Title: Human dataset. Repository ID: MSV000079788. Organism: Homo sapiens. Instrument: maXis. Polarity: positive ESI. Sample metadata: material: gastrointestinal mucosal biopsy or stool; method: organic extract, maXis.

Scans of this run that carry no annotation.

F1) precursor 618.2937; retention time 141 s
120.0567 -- 50 / 141.0543 -- 56 / 159.0636 -- 57 / 185.1497 -- 114 / 200.1233 -- 63 / 213.0690 -- 95 / 213.1422 -- 56 / 226.1350 -- 136 / 228.1163 -- 132 / 230.0951 -- 316 / 231.0787 -- 243 / 244.1436 -- 57 / 248.1031 -- 235 / 254.1294 -- 794 / 255.1313 -- 148 / 269.9142 -- 62 / 272.1382 -- 370 / 273.1406 -- 63 / 289.9182 -- 59 / 290.9044 -- 57 / 329.1546 -- 63 / 329.9300 -- 49 / 331.9271 -- 114 / 333.9237 -- 62 / 343.2050 -- 187 / 351.9321 -- 58 / 371.1974 -- 161 / 393.9384 -- 185 / 413.9427 -- 128 / 415.9379 -- 161 / 455.9504 -- 171 / 457.9446 -- 50 / 475.9531 -- 173 / 477.9494 -- 384 / 539.9615 -- 999 / 557.9698 -- 370

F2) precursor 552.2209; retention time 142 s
102.0472 -- 57 / 120.0700 -- 160 / 126.0803 -- 45 / 129.0913 -- 62 / 136.0643 -- 115 / 147.0966 -- 46 / 155.0689 -- 42 / 157.1207 -- 94 / 162.0779 -- 43 / 171.0982 -- 791 / 172.1025 -- 52 / 181.0845 -- 96 / 185.0772 -- 125 / 185.1120 -- 109 / 193.0822 -- 47 / 199.0912 -- 753 / 200.0946 -- 117 / 203.0868 -- 121 / 207.0949 -- 776 / 208.0994 -- 95 / 217.1124 -- 67 / 221.0954 -- 391 / 222.0977 -- 83 / 231.0780 -- 114 / 235.0897 -- 100 / 236.0954 -- 52 / 256.1051 -- 67 / 279.0730 -- 57 / 282.1214 -- 283 / 284.1516 -- 42 / 300.1309 -- 222 / 318.1391 -- 999 / 319.1421 -- 290 / 320.1439 -- 52 / 332.1290 -- 55 / 358.0912 -- 46

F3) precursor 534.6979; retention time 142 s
110.0615 -- 450 / 117.0577 -- 155 / 120.0724 -- 136 / 129.0918 -- 404 / 136.0635 -- 151 / 143.1053 -- 140 / 145.0490 -- 257 / 159.0782 -- 379 / 171.0976 -- 228 / 173.1137 -- 999 / 174.1151 -- 160 / 181.0902 -- 154 / 183.0988 -- 120 / 183.1300 -- 125 / 187.0910 -- 248 / 199.0922 -- 183 / 201.1052 -- 572 / 203.1199 -- 143 / 209.0857 -- 175 / 212.1207 -- 130 / 213.0687 -- 296 / 226.1002 -- 151 / 230.0925 -- 440 / 231.0762 -- 138 / 244.1093 -- 676 / 259.0885 -- 239 / 276.1057 -- 123 / 284.1731 -- 124 / 313.1252 -- 382 / 313.1586 -- 123 / 314.1305 -- 182 / 327.1386 -- 179 / 331.1340 -- 276 / 379.1778 -- 242 / 398.2116 -- 143 / 426.1943 -- 374

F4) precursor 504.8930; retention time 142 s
102.0472 -- 345 / 110.0632 -- 588 / 120.0707 -- 241 / 129.0907 -- 563 / 130.0395 -- 267 / 136.0648 -- 282 / 141.0904 -- 839 / 147.1023 -- 298 / 156.0609 -- 263 / 169.0834 -- 999 / 169.1200 -- 481 / 170.0830 -- 288 / 171.0557 -- 241 / 173.1135 -- 440 / 183.0940 -- 282 / 183.1317 -- 345 / 197.1091 -- 434 / 199.0560 -- 279 / 211.0477 -- 251 / 211.1262 -- 313 / 212.0865 -- 296 / 213.0673 -- 427 / 215.1207 -- 288 / 216.0838 -- 271 / 220.1251 -- 284 / 240.1121 -- 853 / 241.0609 -- 259 / 258.1201 -- 438 / 259.1326 -- 465 / 266.1306 -- 329 / 291.1079 -- 345 / 312.1311 -- 279 / 342.1012 -- 440 / 413.1372 -- 255 / 444.2071 -- 660 / 489.2428 -- 306

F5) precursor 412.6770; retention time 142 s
102.0481 -- 423 / 110.0629 -- 567 / 119.0370 -- 247 / 120.0711 -- 384 / 129.0924 -- 486 / 130.0369 -- 290 / 136.0643 -- 659 / 147.1011 -- 278 / 148.0479 -- 460 / 155.0647 -- 235 / 155.1048 -- 313 / 157.0837 -- 194 / 166.0467 -- 541 / 167.0498 -- 268 / 169.1171 -- 195 / 171.1388 -- 216 / 172.1314 -- 247 / 182.1142 -- 216 / 185.1124 -- 261 / 187.0905 -- 214 / 193.0800 -- 577 / 198.1060 -- 194 / 199.0912 -- 278 / 209.1246 -- 403 / 211.1238 -- 197 / 215.1210 -- 503 / 220.0895 -- 672 / 221.0738 -- 207 / 223.1380 -- 356 / 237.1138 -- 999 / 240.1097 -- 223 / 241.0640 -- 204 / 251.1288 -- 266 / 350.1923 -- 346 / 380.1587 -- 220 / 384.2258 -- 270

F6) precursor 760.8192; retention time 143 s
102.0451 -- 85 / 130.0393 -- 76 / 141.0898 -- 106 / 169.0826 -- 450 / 195.0600 -- 112 / 213.0699 -- 284 / 240.1145 -- 512 / 241.0611 -- 308 / 258.1230 -- 83 / 259.0704 -- 160 / 276.1326 -- 102 / 298.1148 -- 107 / 311.1460 -- 124 / 324.0921 -- 129 / 332.1169 -- 63 / 337.1574 -- 108 / 342.1009 -- 999 / 343.1033 -- 171 / 360.1096 -- 259 / 361.1138 -- 72 / 408.1891 -- 155 / 413.1315 -- 519 / 414.1337 -- 148 / 426.1999 -- 102 / 431.1414 -- 181 / 444.2080 -- 302 / 445.2108 -- 118 / 479.2197 -- 111 / 541.2530 -- 103 / 542.2500 -- 60 / 545.7519 -- 139 / 546.2511 -- 78 / 612.2814 -- 296 / 613.2869 -- 110 / 647.2947 -- 60 / 683.3126 -- 74

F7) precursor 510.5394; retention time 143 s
102.0461 -- 154 / 110.0617 -- 663 / 116.0604 -- 85 / 129.0553 -- 137 / 136.0639 -- 999 / 137.0663 -- 104 / 155.0739 -- 75 / 157.1196 -- 111 / 158.0795 -- 100 / 173.0777 -- 180 / 175.1037 -- 491 / 181.0928 -- 205 / 185.1134 -- 81 / 201.0693 -- 224 / 209.0852 -- 268 / 238.1083 -- 74 / 243.1138 -- 92 / 248.0916 -- 202 / 258.0866 -- 119 / 266.1023 -- 336 / 269.1015 -- 224 / 287.1108 -- 122 / 304.1350 -- 208 / 337.1332 -- 143 / 337.1689 -- 257 / 365.1617 -- 226 / 379.1504 -- 86 / 394.1496 -- 85 / 395.1334 -- 74 / 400.1859 -- 108 / 408.1991 -- 121 / 417.2110 -- 256 / 436.1936 -- 109 / 488.2400 -- 526 / 489.2433 -- 145 / 493.2093 -- 127

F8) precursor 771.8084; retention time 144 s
102.0476 -- 295 / 110.0590 -- 232 / 130.0402 -- 195 / 130.0778 -- 199 / 147.1013 -- 350 / 169.0836 -- 547 / 213.0680 -- 321 / 240.1108 -- 299 / 241.0608 -- 417 / 241.1034 -- 193 / 258.0818 -- 197 / 259.0727 -- 305 / 260.1721 -- 254 / 270.0840 -- 195 / 276.1276 -- 382 / 298.1215 -- 222 / 311.1407 -- 234 / 316.0904 -- 193 / 325.1625 -- 210 / 332.1162 -- 307 / 342.1011 -- 999 / 343.1012 -- 216 / 343.1591 -- 199 / 353.1508 -- 446 / 360.1126 -- 364 / 361.1167 -- 203 / 364.1540 -- 222 / 374.1747 -- 195 / 402.2344 -- 313 / 413.1288 -- 504 / 444.2028 -- 279 / 445.2097 -- 279 / 457.1948 -- 214 / 541.2490 -- 260 / 612.2825 -- 201 / 771.8035 -- 440

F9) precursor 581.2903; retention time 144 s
110.0622 -- 500 / 120.0671 -- 139 / 129.0909 -- 385 / 136.0622 -- 217 / 178.1190 -- 411 / 185.1174 -- 185 / 196.1244 -- 121 / 197.1143 -- 186 / 198.1100 -- 155 / 203.1265 -- 152 / 207.1140 -- 196 / 214.1378 -- 140 / 216.0843 -- 130 / 223.1360 -- 999 / 233.1261 -- 117 / 234.1034 -- 124 / 242.1323 -- 233 / 243.1402 -- 147 / 247.0860 -- 146 / 251.1282 -- 882 / 252.1379 -- 173 / 314.1093 -- 161 / 314.1333 -- 126 / 325.1248 -- 134 / 329.1328 -- 116 / 331.1713 -- 150 / 337.1354 -- 233 / 344.1448 -- 114 / 361.1681 -- 364 / 362.1699 -- 320 / 365.1632 -- 114 / 379.1758 -- 313 / 466.0562 -- 111 / 488.2482 -- 112 / 492.2454 -- 154 / 581.2890 -- 247

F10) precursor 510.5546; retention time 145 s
102.0489 -- 205 / 110.0646 -- 846 / 111.0666 -- 81 / 119.0421 -- 69 / 129.0584 -- 99 / 136.0677 -- 999 / 157.0876 -- 69 / 157.1238 -- 113 / 158.0833 -- 97 / 164.1082 -- 69 / 173.0819 -- 177 / 175.1082 -- 447 / 181.0969 -- 219 / 185.1185 -- 88 / 201.0746 -- 240 / 209.0909 -- 201 / 238.1148 -- 83 / 243.1196 -- 83 / 247.0917 -- 78 / 248.0999 -- 175 / 258.0929 -- 118 / 265.1014 -- 68 / 266.1096 -- 301 / 269.1081 -- 135 / 287.1187 -- 172 / 304.1432 -- 193 / 337.1435 -- 139 / 337.1779 -- 210 / 365.1710 -- 179 / 394.1596 -- 71 / 408.2114 -- 80 / 417.2216 -- 231 / 436.2045 -- 104 / 488.2537 -- 378 / 489.2547 -- 109 / 493.2215 -- 94

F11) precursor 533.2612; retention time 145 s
117.0594 -- 68 / 129.0938 -- 104 / 145.0519 -- 215 / 155.1066 -- 86 / 157.0873 -- 74 / 169.0871 -- 118 / 173.1184 -- 999 / 174.1218 -- 121 / 185.1186 -- 90 / 187.0970 -- 167 / 187.1332 -- 161 / 197.1161 -- 140 / 199.0972 -- 72 / 201.1116 -- 563 / 202.1152 -- 78 / 203.1271 -- 168 / 213.1105 -- 168 / 215.1255 -- 161 / 216.1220 -- 133 / 226.1060 -- 245 / 244.1150 -- 470 / 245.1188 -- 77 / 264.1184 -- 119 / 286.1254 -- 69 / 290.1538 -- 85 / 303.1519 -- 77 / 312.1735 -- 120 / 313.1324 -- 488 / 314.1351 -- 134 / 327.1481 -- 120 / 331.1419 -- 325 / 332.1433 -- 69 / 381.1894 -- 67 / 398.2140 -- 177 / 416.2242 -- 129 / 426.2093 -- 171

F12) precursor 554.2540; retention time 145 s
115.0799 -- 85 / 129.0941 -- 162 / 130.0793 -- 53 / 136.0674 -- 288 / 143.0733 -- 147 / 147.1044 -- 114 / 157.1239 -- 999 / 158.1270 -- 97 / 171.1019 -- 86 / 185.1172 -- 732 / 186.1197 -- 102 / 187.0950 -- 84 / 193.0858 -- 136 / 199.0948 -- 106 / 200.0913 -- 65 / 207.1016 -- 77 / 214.1059 -- 110 / 215.0884 -- 52 / 221.0797 -- 115 / 240.1185 -- 66 / 256.1502 -- 334 / 258.1298 -- 208 / 276.1385 -- 164 / 279.0811 -- 143 / 292.1116 -- 76 / 318.1469 -- 115 / 327.1823 -- 62 / 335.1508 -- 64 / 336.0990 -- 241 / 337.1021 -- 61 / 375.2021 -- 125 / 407.1325 -- 166 / 408.1349 -- 48 / 478.1678 -- 59 / 478.1943 -- 49 / 490.2204 -- 104

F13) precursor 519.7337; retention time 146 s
113.0648 -- 114 / 120.0728 -- 501 / 127.0419 -- 85 / 129.0595 -- 77 / 129.0945 -- 999 / 130.0980 -- 192 / 131.0725 -- 245 / 133.0534 -- 87 / 141.0571 -- 670 / 145.0516 -- 171 / 153.0557 -- 164 / 155.0718 -- 87 / 159.0665 -- 462 / 171.1012 -- 63 / 180.0662 -- 85 / 185.0806 -- 127 / 186.0771 -- 68 / 197.1531 -- 80 / 198.0752 -- 786 / 199.0773 -- 68 / 207.1006 -- 107 / 214.0706 -- 102 / 216.0853 -- 241 / 224.1622 -- 76 / 232.0788 -- 248 / 240.0816 -- 85 / 241.1163 -- 100 / 242.1720 -- 72 / 259.1273 -- 166 / 269.1102 -- 64 / 276.1524 -- 172 / 333.1378 -- 93 / 356.1347 -- 99 / 361.1297 -- 67 / 367.6710 -- 87 / 374.2171 -- 153

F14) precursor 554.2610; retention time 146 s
102.0497 -- 75 / 115.0815 -- 85 / 129.0959 -- 212 / 130.0794 -- 80 / 136.0689 -- 333 / 143.0740 -- 203 / 147.1050 -- 139 / 157.1261 -- 999 / 158.1283 -- 80 / 171.1040 -- 70 / 185.1193 -- 659 / 186.1229 -- 69 / 187.0987 -- 145 / 193.0879 -- 197 / 199.0976 -- 120 / 207.1027 -- 80 / 211.1330 -- 67 / 214.1074 -- 111 / 215.0917 -- 70 / 221.0811 -- 171 / 230.1389 -- 79 / 240.1225 -- 65 / 243.0861 -- 52 / 245.0644 -- 58 / 256.1532 -- 256 / 258.1326 -- 205 / 276.1427 -- 116 / 279.0834 -- 102 / 292.1143 -- 80 / 318.1497 -- 99 / 335.1556 -- 53 / 336.1030 -- 302 / 375.2059 -- 100 / 407.1357 -- 155 / 478.2017 -- 60 / 490.2236 -- 65

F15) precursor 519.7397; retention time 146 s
113.0654 -- 192 / 120.0742 -- 363 / 121.0776 -- 84 / 129.0591 -- 67 / 129.0958 -- 938 / 131.0746 -- 212 / 133.0538 -- 141 / 141.0589 -- 749 / 142.0623 -- 102 / 145.0532 -- 170 / 153.0579 -- 166 / 159.0688 -- 370 / 170.0845 -- 88 / 180.0670 -- 123 / 185.0823 -- 74 / 198.0775 -- 999 / 199.0795 -- 81 / 207.1027 -- 129 / 214.0714 -- 78 / 216.0875 -- 280 / 224.1653 -- 74 / 232.0816 -- 183 / 246.1320 -- 73 / 258.0943 -- 84 / 259.1268 -- 135 / 269.1133 -- 78 / 276.1573 -- 349 / 279.1211 -- 68 / 285.1038 -- 82 / 287.1230 -- 98 / 333.1401 -- 76 / 351.1463 -- 80 / 361.1331 -- 98 / 374.2231 -- 110 / 375.2245 -- 71 / 507.2318 -- 73

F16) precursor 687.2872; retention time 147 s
102.0499 -- 377 / 110.0649 -- 347 / 129.0580 -- 106 / 130.0445 -- 109 / 136.0694 -- 413 / 148.0524 -- 771 / 157.1257 -- 535 / 173.0838 -- 167 / 185.1190 -- 263 / 201.0770 -- 400 / 209.0947 -- 177 / 258.0966 -- 183 / 261.1313 -- 999 / 262.1342 -- 195 / 266.1108 -- 128 / 272.1105 -- 167 / 332.1634 -- 135 / 337.1454 -- 107 / 337.1821 -- 357 / 365.1755 -- 388 / 408.2162 -- 193 / 421.6739 -- 145 / 436.2088 -- 340 / 437.2104 -- 121 / 443.1917 -- 106 / 443.6930 -- 125 / 457.1896 -- 280 / 493.2264 -- 224 / 521.7066 -- 618 / 522.2122 -- 260 / 522.7106 -- 138 / 557.2261 -- 223 / 557.7259 -- 114 / 594.2653 -- 171 / 622.2630 -- 452 / 623.2687 -- 167

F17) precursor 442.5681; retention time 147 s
110.0634 -- 206 / 120.0740 -- 147 / 129.0956 -- 999 / 136.0694 -- 140 / 141.0943 -- 166 / 143.0365 -- 132 / 143.1109 -- 464 / 156.1045 -- 122 / 157.1240 -- 147 / 158.0840 -- 234 / 167.0372 -- 168 / 168.0693 -- 134 / 169.0883 -- 455 / 170.0470 -- 144 / 170.0916 -- 143 / 171.1013 -- 149 / 175.1096 -- 607 / 183.1033 -- 130 / 185.0465 -- 366 / 185.1171 -- 132 / 186.0787 -- 221 / 195.0316 -- 185 / 202.0720 -- 223 / 212.1303 -- 173 / 225.1131 -- 199 / 226.1112 -- 143 / 226.1433 -- 150 / 229.1426 -- 132 / 230.0648 -- 268 / 230.1390 -- 173 / 271.1642 -- 140 / 280.1185 -- 165 / 282.1639 -- 133 / 288.1910 -- 111 / 298.1274 -- 205 / 439.2451 -- 225

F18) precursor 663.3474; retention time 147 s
120.0748 -- 999 / 129.0943 -- 372 / 147.1048 -- 211 / 148.0518 -- 143 / 158.0847 -- 116 / 175.1112 -- 280 / 185.1567 -- 110 / 186.0786 -- 154 / 196.0691 -- 125 / 202.0705 -- 315 / 227.0519 -- 113 / 228.1223 -- 183 / 229.0804 -- 111 / 230.0651 -- 890 / 235.0969 -- 112 / 242.1360 -- 155 / 243.1273 -- 134 / 244.1169 -- 120 / 244.1606 -- 157 / 249.1094 -- 385 / 261.1434 -- 288 / 315.1562 -- 144 / 327.1513 -- 129 / 341.0925 -- 143 / 343.1503 -- 231 / 360.1026 -- 112 / 370.2204 -- 145 / 375.1797 -- 123 / 412.1428 -- 110 / 440.1872 -- 125 / 454.1706 -- 112 / 456.2685 -- 221 / 474.2414 -- 135 / 532.1743 -- 116 / 621.9993 -- 213 / 663.3495 -- 210

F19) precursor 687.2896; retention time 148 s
102.0497 -- 281 / 110.0654 -- 332 / 130.0435 -- 171 / 136.0696 -- 231 / 148.0532 -- 860 / 157.1267 -- 422 / 173.0836 -- 109 / 185.1190 -- 333 / 201.0774 -- 424 / 209.0931 -- 199 / 258.0962 -- 180 / 261.1324 -- 999 / 262.1350 -- 219 / 266.1118 -- 172 / 337.1455 -- 133 / 337.1827 -- 359 / 338.1851 -- 108 / 365.1761 -- 483 / 408.2181 -- 172 / 421.6729 -- 136 / 436.2094 -- 499 / 437.2124 -- 139 / 443.1934 -- 150 / 443.6943 -- 111 / 457.1897 -- 257 / 457.6911 -- 145 / 493.2280 -- 205 / 507.7041 -- 115 / 521.7091 -- 657 / 522.2084 -- 475 / 522.7088 -- 162 / 557.2253 -- 346 / 557.7285 -- 253 / 594.2717 -- 140 / 622.2634 -- 430 / 623.2680 -- 136

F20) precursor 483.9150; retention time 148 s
110.0661 -- 999 / 129.0957 -- 459 / 138.0603 -- 138 / 147.1038 -- 125 / 155.0784 -- 118 / 156.0695 -- 916 / 157.0908 -- 126 / 158.0847 -- 137 / 171.1044 -- 202 / 171.1410 -- 979 / 181.0993 -- 149 / 183.1386 -- 145 / 185.1201 -- 149 / 186.0776 -- 260 / 187.0971 -- 193 / 192.0668 -- 143 / 199.1331 -- 274 / 200.1299 -- 124 / 201.1140 -- 121 / 209.0923 -- 279 / 226.1072 -- 132 / 228.1237 -- 509 / 240.1154 -- 110 / 248.1375 -- 111 / 255.1096 -- 122 / 257.1147 -- 190 / 266.1481 -- 354 / 272.1509 -- 136 / 301.1177 -- 117 / 319.1245 -- 242 / 325.1709 -- 110 / 368.1695 -- 135 / 411.1946 -- 113 / 413.1914 -- 109 / 447.2100 -- 156 / 467.2064 -- 115

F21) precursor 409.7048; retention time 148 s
110.0661 -- 459 / 120.0743 -- 836 / 129.0953 -- 999 / 130.0796 -- 460 / 136.0690 -- 363 / 143.1101 -- 572 / 147.1069 -- 336 / 156.0683 -- 277 / 158.0913 -- 323 / 167.0723 -- 236 / 169.0898 -- 412 / 169.1251 -- 679 / 175.0767 -- 212 / 184.0677 -- 235 / 185.0837 -- 299 / 187.1004 -- 663 / 196.0512 -- 238 / 197.1196 -- 772 / 197.1548 -- 252 / 213.0770 -- 409 / 214.1086 -- 327 / 215.0906 -- 267 / 217.0846 -- 210 / 223.1383 -- 222 / 234.1118 -- 848 / 235.1107 -- 215 / 239.1139 -- 569 / 240.1531 -- 224 / 262.1038 -- 332 / 278.1198 -- 240 / 294.1281 -- 286 / 294.1659 -- 695 / 295.1345 -- 309 / 304.1511 -- 286 / 311.1582 -- 583 / 361.1663 -- 217

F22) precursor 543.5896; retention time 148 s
110.0653 -- 381 / 127.0448 -- 389 / 129.0956 -- 559 / 143.1101 -- 676 / 145.0536 -- 323 / 147.1039 -- 379 / 155.0746 -- 208 / 156.0704 -- 999 / 159.0695 -- 203 / 171.1045 -- 607 / 183.1042 -- 207 / 185.0834 -- 519 / 185.1190 -- 200 / 187.0636 -- 398 / 201.1140 -- 500 / 209.0899 -- 274 / 213.0767 -- 835 / 216.0882 -- 437 / 226.1447 -- 678 / 227.1031 -- 649 / 227.1443 -- 330 / 228.1108 -- 203 / 230.1007 -- 208 / 240.1195 -- 290 / 258.0957 -- 453 / 258.1316 -- 195 / 284.1111 -- 741 / 286.1253 -- 708 / 287.1241 -- 542 / 300.1394 -- 236 / 306.1304 -- 200 / 325.2065 -- 318 / 326.1674 -- 238 / 355.1841 -- 379 / 383.1729 -- 196 / 471.3075 -- 315

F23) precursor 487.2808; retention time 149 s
104.0456 -- 370 / 110.0658 -- 999 / 111.0680 -- 330 / 115.0792 -- 225 / 120.0756 -- 340 / 127.0431 -- 328 / 129.0573 -- 305 / 129.0968 -- 540 / 136.0672 -- 290 / 144.0712 -- 266 / 156.0697 -- 228 / 167.0858 -- 228 / 169.1252 -- 247 / 171.1416 -- 439 / 172.0623 -- 581 / 173.1202 -- 242 / 183.1054 -- 613 / 185.1171 -- 232 / 185.1541 -- 299 / 197.1251 -- 225 / 201.1104 -- 688 / 209.0846 -- 235 / 212.0936 -- 322 / 214.1069 -- 213 / 226.1101 -- 215 / 228.1218 -- 208 / 229.1204 -- 260 / 255.1067 -- 383 / 256.1145 -- 222 / 257.1194 -- 245 / 271.1262 -- 245 / 285.1198 -- 337 / 286.1305 -- 218 / 304.1234 -- 367 / 371.1866 -- 208 / 372.1441 -- 235

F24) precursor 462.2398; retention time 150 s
104.0492 -- 78 / 110.0667 -- 71 / 117.0623 -- 118 / 120.0760 -- 82 / 127.0455 -- 58 / 129.0976 -- 92 / 132.0972 -- 280 / 141.0972 -- 59 / 145.0554 -- 312 / 147.1064 -- 71 / 159.1069 -- 112 / 169.0925 -- 147 / 171.1077 -- 48 / 173.0497 -- 59 / 173.1232 -- 327 / 174.0511 -- 93 / 187.1015 -- 324 / 199.1006 -- 67 / 201.0647 -- 80 / 201.1159 -- 152 / 215.0944 -- 50 / 216.1255 -- 148 / 217.1476 -- 80 / 219.0726 -- 120 / 219.1261 -- 999 / 220.1280 -- 91 / 226.1116 -- 80 / 244.1212 -- 366 / 244.1570 -- 104 / 245.1248 -- 71 / 247.0666 -- 240 / 302.1253 -- 52 / 313.1392 -- 124 / 318.1941 -- 51 / 331.1483 -- 197 / 444.2606 -- 49

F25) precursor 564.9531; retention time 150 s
102.0511 -- 176 / 110.0675 -- 999 / 129.0967 -- 497 / 130.0839 -- 256 / 136.0707 -- 297 / 143.1122 -- 165 / 147.1066 -- 149 / 157.1003 -- 171 / 157.1274 -- 128 / 173.1228 -- 188 / 178.1263 -- 309 / 183.1030 -- 125 / 185.1207 -- 254 / 197.1210 -- 142 / 201.1156 -- 274 / 206.1155 -- 130 / 209.0861 -- 308 / 213.1517 -- 200 / 214.1481 -- 145 / 223.1464 -- 713 / 224.1553 -- 180 / 226.1108 -- 233 / 231.0924 -- 125 / 234.1162 -- 127 / 242.1400 -- 272 / 243.1339 -- 150 / 244.1267 -- 195 / 251.1417 -- 495 / 261.1451 -- 245 / 262.1440 -- 180 / 272.1596 -- 174 / 279.1221 -- 128 / 358.2010 -- 173 / 361.1868 -- 184 / 531.2712 -- 156 / 564.9527 -- 143

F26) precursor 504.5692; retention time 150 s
102.0517 -- 358 / 110.0679 -- 354 / 120.0753 -- 999 / 121.0777 -- 156 / 129.0966 -- 412 / 130.0672 -- 127 / 130.0818 -- 206 / 136.0701 -- 272 / 147.1079 -- 444 / 148.0532 -- 139 / 155.0760 -- 145 / 171.0700 -- 197 / 173.0894 -- 174 / 175.0824 -- 149 / 185.0917 -- 181 / 187.0631 -- 143 / 199.1729 -- 146 / 201.0809 -- 506 / 215.1314 -- 137 / 216.0908 -- 160 / 217.0730 -- 158 / 217.1289 -- 212 / 219.0719 -- 192 / 227.0980 -- 176 / 230.1059 -- 141 / 231.1065 -- 156 / 233.0872 -- 192 / 245.0735 -- 140 / 247.0677 -- 141 / 250.1153 -- 127 / 255.1124 -- 250 / 261.1357 -- 146 / 268.1315 -- 271 / 285.1562 -- 253 / 448.2540 -- 164 / 496.2501 -- 141

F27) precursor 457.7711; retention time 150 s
110.0651 -- 688 / 119.0452 -- 246 / 120.0769 -- 859 / 129.0970 -- 999 / 130.0833 -- 362 / 136.0704 -- 427 / 140.0665 -- 863 / 143.1128 -- 556 / 147.1083 -- 246 / 155.0761 -- 348 / 157.1041 -- 285 / 167.0777 -- 264 / 167.1126 -- 283 / 171.1081 -- 541 / 173.0855 -- 482 / 183.1066 -- 344 / 185.0859 -- 275 / 185.1554 -- 269 / 186.1181 -- 354 / 186.1606 -- 246 / 187.1051 -- 484 / 195.1050 -- 342 / 199.1736 -- 354 / 212.0963 -- 393 / 215.1305 -- 374 / 244.1598 -- 379 / 249.1488 -- 342 / 258.1384 -- 279 / 283.1320 -- 248 / 283.1677 -- 262 / 317.2115 -- 252 / 327.1904 -- 258 / 328.2012 -- 250 / 382.1936 -- 364 / 414.2547 -- 433 / 415.2508 -- 376

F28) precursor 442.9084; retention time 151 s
127.0827 -- 101 / 129.0967 -- 285 / 130.0815 -- 183 / 136.0693 -- 107 / 141.0956 -- 145 / 147.1070 -- 175 / 154.0435 -- 110 / 155.0748 -- 132 / 155.1116 -- 108 / 159.0854 -- 178 / 169.0904 -- 146 / 169.1268 -- 186 / 171.0700 -- 148 / 181.1254 -- 163 / 182.1218 -- 152 / 187.1372 -- 221 / 189.0801 -- 452 / 197.1203 -- 153 / 215.1305 -- 192 / 217.0734 -- 739 / 221.1160 -- 101 / 230.1398 -- 123 / 242.1036 -- 107 / 248.1496 -- 433 / 257.1517 -- 101 / 259.0965 -- 104 / 272.1601 -- 247 / 284.1483 -- 141 / 313.1376 -- 107 / 316.1858 -- 144 / 326.1674 -- 178 / 330.1519 -- 326 / 344.1786 -- 999 / 345.1816 -- 261 / 361.2282 -- 117 / 441.2269 -- 380

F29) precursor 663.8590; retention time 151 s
120.0738 -- 163 / 127.0821 -- 148 / 129.0961 -- 999 / 130.0799 -- 281 / 136.0672 -- 158 / 143.1118 -- 272 / 147.1066 -- 334 / 171.1064 -- 201 / 173.0842 -- 158 / 175.1116 -- 171 / 187.0994 -- 326 / 199.1711 -- 204 / 200.1292 -- 262 / 212.1287 -- 146 / 214.0737 -- 235 / 218.1442 -- 167 / 221.1210 -- 172 / 226.0767 -- 146 / 227.1694 -- 162 / 230.1385 -- 211 / 237.1223 -- 153 / 243.1233 -- 171 / 248.1504 -- 700 / 258.1367 -- 177 / 270.1332 -- 163 / 284.1472 -- 160 / 284.1835 -- 179 / 294.1711 -- 184 / 344.1803 -- 149 / 361.2314 -- 209 / 387.1355 -- 156 / 492.2682 -- 261 / 510.2367 -- 151 / 526.2631 -- 146 / 551.2769 -- 168 / 663.8568 -- 692

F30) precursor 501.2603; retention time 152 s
102.0506 -- 220 / 110.0675 -- 218 / 120.0767 -- 277 / 129.0972 -- 999 / 130.0793 -- 226 / 136.0707 -- 232 / 141.0598 -- 575 / 147.1058 -- 335 / 155.1117 -- 429 / 157.1267 -- 286 / 158.0875 -- 345 / 159.0704 -- 313 / 169.1259 -- 234 / 183.1430 -- 323 / 186.0807 -- 284 / 187.0645 -- 774 / 189.1162 -- 236 / 197.1208 -- 219 / 198.0785 -- 521 / 201.1153 -- 217 / 215.1276 -- 266 / 216.0886 -- 274 / 242.1049 -- 282 / 243.1256 -- 268 / 258.0984 -- 440 / 268.1520 -- 232 / 286.1271 -- 262 / 287.1263 -- 238 / 300.1414 -- 465 / 311.1603 -- 222 / 329.1674 -- 271 / 341.1701 -- 220 / 357.1585 -- 230 / 368.2139 -- 331 / 414.2177 -- 271 / 485.2509 -- 296

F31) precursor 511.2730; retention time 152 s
110.0659 -- 365 / 116.0652 -- 177 / 120.0749 -- 252 / 136.0692 -- 400 / 141.0598 -- 183 / 143.1102 -- 176 / 147.1065 -- 226 / 155.0743 -- 203 / 156.0688 -- 421 / 158.0872 -- 179 / 159.0864 -- 170 / 169.1266 -- 999 / 171.1051 -- 396 / 171.1415 -- 779 / 175.1124 -- 189 / 186.0775 -- 363 / 197.1188 -- 705 / 199.1375 -- 310 / 200.1309 -- 190 / 201.1152 -- 180 / 212.1325 -- 141 / 217.0825 -- 143 / 225.0862 -- 254 / 227.1034 -- 170 / 228.1244 -- 389 / 237.1194 -- 143 / 253.1298 -- 180 / 296.1873 -- 229 / 299.1990 -- 144 / 312.1775 -- 206 / 339.1442 -- 144 / 340.1817 -- 242 / 362.1732 -- 148 / 411.2149 -- 165 / 428.2461 -- 246 / 484.2257 -- 144

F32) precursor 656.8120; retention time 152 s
129.0963 -- 349 / 167.0736 -- 209 / 173.1195 -- 109 / 181.0526 -- 112 / 184.1012 -- 243 / 185.0849 -- 210 / 186.1163 -- 138 / 199.0617 -- 145 / 200.1291 -- 117 / 201.1142 -- 103 / 212.0936 -- 999 / 213.0941 -- 196 / 214.1095 -- 221 / 217.0720 -- 185 / 226.1082 -- 116 / 228.1248 -- 106 / 244.1167 -- 100 / 245.0661 -- 172 / 261.1419 -- 150 / 280.1531 -- 322 / 325.1733 -- 462 / 348.1725 -- 339 / 349.1738 -- 110 / 379.2154 -- 257 / 385.1895 -- 139 / 393.1223 -- 113 / 424.2354 -- 200 / 438.1425 -- 187 / 456.1548 -- 101 / 534.7789 -- 202 / 535.2849 -- 158 / 551.2189 -- 122 / 569.2305 -- 119 / 645.3282 -- 753 / 646.3301 -- 379 / 647.3347 -- 118

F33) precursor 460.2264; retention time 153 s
102.0492 -- 563 / 104.0478 -- 171 / 110.0649 -- 268 / 120.0758 -- 853 / 121.0775 -- 192 / 129.0963 -- 999 / 130.0952 -- 165 / 136.0679 -- 377 / 141.0597 -- 222 / 155.0752 -- 216 / 156.0969 -- 153 / 159.0684 -- 293 / 173.0852 -- 803 / 173.1170 -- 164 / 175.1101 -- 151 / 181.0896 -- 167 / 185.0847 -- 160 / 185.1559 -- 165 / 186.1143 -- 590 / 195.0779 -- 153 / 197.1218 -- 152 / 199.0965 -- 171 / 201.0766 -- 391 / 212.0952 -- 251 / 215.1312 -- 167 / 217.1256 -- 206 / 243.1209 -- 152 / 245.1174 -- 157 / 260.1857 -- 248 / 270.0965 -- 168 / 272.1609 -- 182 / 283.1644 -- 777 / 317.2051 -- 181 / 338.1746 -- 237 / 371.1613 -- 207 / 414.2494 -- 763

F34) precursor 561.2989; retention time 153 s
101.0666 -- 116 / 110.0668 -- 55 / 129.0949 -- 59 / 141.0958 -- 66 / 145.0872 -- 55 / 156.0944 -- 74 / 159.0700 -- 73 / 173.0851 -- 84 / 173.1205 -- 50 / 184.0996 -- 50 / 195.1037 -- 42 / 196.1344 -- 118 / 197.1206 -- 174 / 198.1205 -- 84 / 199.0583 -- 44 / 199.1009 -- 50 / 201.1142 -- 999 / 202.1177 -- 127 / 203.1273 -- 93 / 214.1451 -- 154 / 224.1296 -- 60 / 225.1171 -- 69 / 229.1082 -- 340 / 230.1090 -- 143 / 240.1246 -- 47 / 242.1392 -- 85 / 246.1321 -- 96 / 258.1322 -- 63 / 313.1725 -- 180 / 314.1591 -- 45 / 331.1828 -- 48 / 339.1521 -- 81 / 357.1601 -- 378 / 358.1603 -- 91 / 383.2091 -- 45 / 470.2386 -- 74

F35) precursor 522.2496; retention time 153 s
102.0518 -- 194 / 110.0662 -- 999 / 115.0843 -- 150 / 116.0302 -- 113 / 120.0757 -- 236 / 127.0809 -- 154 / 129.0969 -- 375 / 133.0554 -- 401 / 136.0710 -- 304 / 138.0592 -- 123 / 141.0939 -- 138 / 147.0711 -- 131 / 155.0740 -- 265 / 169.0868 -- 111 / 169.1254 -- 145 / 178.1254 -- 334 / 179.1244 -- 113 / 197.1193 -- 206 / 201.1150 -- 158 / 207.0987 -- 213 / 214.1413 -- 122 / 217.0748 -- 148 / 223.1455 -- 708 / 225.1148 -- 131 / 227.0912 -- 126 / 228.1634 -- 127 / 242.1380 -- 224 / 243.1233 -- 109 / 248.1485 -- 121 / 251.1400 -- 588 / 253.1564 -- 129 / 270.1660 -- 124 / 284.1199 -- 119 / 284.1468 -- 165 / 344.1543 -- 178 / 361.1794 -- 264

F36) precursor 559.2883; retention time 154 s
101.0664 -- 170 / 120.0757 -- 29 / 129.0970 -- 53 / 133.0538 -- 21 / 136.0706 -- 49 / 141.0585 -- 21 / 141.0986 -- 33 / 156.0961 -- 50 / 169.1249 -- 29 / 173.1206 -- 24 / 183.1063 -- 27 / 195.1023 -- 23 / 196.1371 -- 80 / 197.1211 -- 139 / 198.1268 -- 28 / 201.1161 -- 999 / 202.1185 -- 101 / 211.1356 -- 21 / 214.1476 -- 96 / 215.1289 -- 38 / 224.1317 -- 56 / 225.1152 -- 58 / 229.1097 -- 312 / 230.1094 -- 24 / 242.1406 -- 72 / 243.1267 -- 23 / 246.1364 -- 90 / 270.1344 -- 34 / 313.1766 -- 133 / 314.1666 -- 26 / 329.1673 -- 24 / 331.1829 -- 26 / 339.1512 -- 27 / 357.1633 -- 242 / 358.1698 -- 31 / 383.2104 -- 27

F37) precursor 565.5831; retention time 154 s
102.0517 -- 156 / 110.0666 -- 110 / 120.0764 -- 147 / 129.0971 -- 999 / 130.0805 -- 150 / 130.1008 -- 88 / 147.1069 -- 382 / 155.0750 -- 98 / 173.0856 -- 165 / 183.1413 -- 98 / 185.0849 -- 121 / 187.1384 -- 171 / 197.1214 -- 296 / 199.1742 -- 114 / 201.0804 -- 149 / 209.0836 -- 176 / 213.0771 -- 422 / 215.1306 -- 599 / 216.1318 -- 90 / 219.0703 -- 116 / 226.1111 -- 330 / 240.1256 -- 295 / 241.1258 -- 95 / 243.1253 -- 88 / 244.1207 -- 205 / 260.1882 -- 144 / 262.1300 -- 317 / 284.1124 -- 126 / 318.0856 -- 95 / 344.1143 -- 158 / 355.1512 -- 84 / 391.1846 -- 110 / 409.1940 -- 185 / 411.1631 -- 101 / 520.2251 -- 87 / 537.2813 -- 122

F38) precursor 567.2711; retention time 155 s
102.0508 -- 223 / 104.0479 -- 122 / 120.0758 -- 192 / 129.0971 -- 999 / 130.0810 -- 240 / 136.0699 -- 130 / 147.1064 -- 237 / 173.0875 -- 188 / 185.0852 -- 216 / 187.1373 -- 224 / 189.1145 -- 108 / 197.1200 -- 222 / 199.0997 -- 108 / 199.1728 -- 112 / 200.1367 -- 103 / 201.0820 -- 180 / 209.0839 -- 140 / 213.0799 -- 261 / 215.1322 -- 495 / 216.1328 -- 123 / 217.0733 -- 104 / 219.0720 -- 163 / 226.1095 -- 207 / 240.1242 -- 338 / 243.1243 -- 191 / 244.1212 -- 188 / 258.1368 -- 117 / 260.1851 -- 107 / 262.1311 -- 149 / 318.0807 -- 117 / 337.1371 -- 137 / 344.1155 -- 111 / 409.1940 -- 153 / 431.1260 -- 112 / 447.1288 -- 97 / 537.2833 -- 108

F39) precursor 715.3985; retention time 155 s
110.0671 -- 585 / 120.0770 -- 303 / 129.0953 -- 157 / 134.0384 -- 150 / 136.0719 -- 143 / 141.0980 -- 154 / 169.0905 -- 232 / 173.0837 -- 156 / 175.1124 -- 210 / 185.0838 -- 227 / 185.1554 -- 314 / 186.0796 -- 354 / 209.0958 -- 205 / 227.1029 -- 653 / 228.1217 -- 156 / 230.0686 -- 374 / 230.1426 -- 212 / 262.1227 -- 160 / 280.1310 -- 999 / 281.1334 -- 479 / 293.1454 -- 146 / 298.1256 -- 146 / 299.2028 -- 199 / 302.1221 -- 177 / 303.1221 -- 143 / 315.1525 -- 190 / 353.1472 -- 146 / 365.2133 -- 155 / 393.2117 -- 347 / 394.2029 -- 188 / 396.1719 -- 182 / 406.2039 -- 155 / 494.2550 -- 248 / 495.2455 -- 143 / 528.2244 -- 170 / 699.4115 -- 243

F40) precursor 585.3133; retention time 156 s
129.0980 -- 517 / 130.1007 -- 42 / 136.0718 -- 66 / 141.0980 -- 103 / 143.0400 -- 94 / 143.1133 -- 48 / 168.0712 -- 57 / 169.0918 -- 166 / 171.1075 -- 73 / 185.0494 -- 248 / 186.0521 -- 44 / 186.0811 -- 104 / 195.0344 -- 105 / 202.0762 -- 264 / 203.1327 -- 63 / 212.0599 -- 121 / 212.1327 -- 84 / 213.0437 -- 171 / 230.0702 -- 999 / 230.1436 -- 393 / 231.0733 -- 108 / 231.1449 -- 42 / 242.1433 -- 69 / 254.1415 -- 43 / 280.1223 -- 62 / 281.1495 -- 53 / 282.1373 -- 43 / 298.1299 -- 146 / 299.1617 -- 104 / 300.1813 -- 360 / 301.1848 -- 55 / 315.1560 -- 61 / 343.1510 -- 121 / 383.1807 -- 59 / 428.2724 -- 90 / 529.3178 -- 80
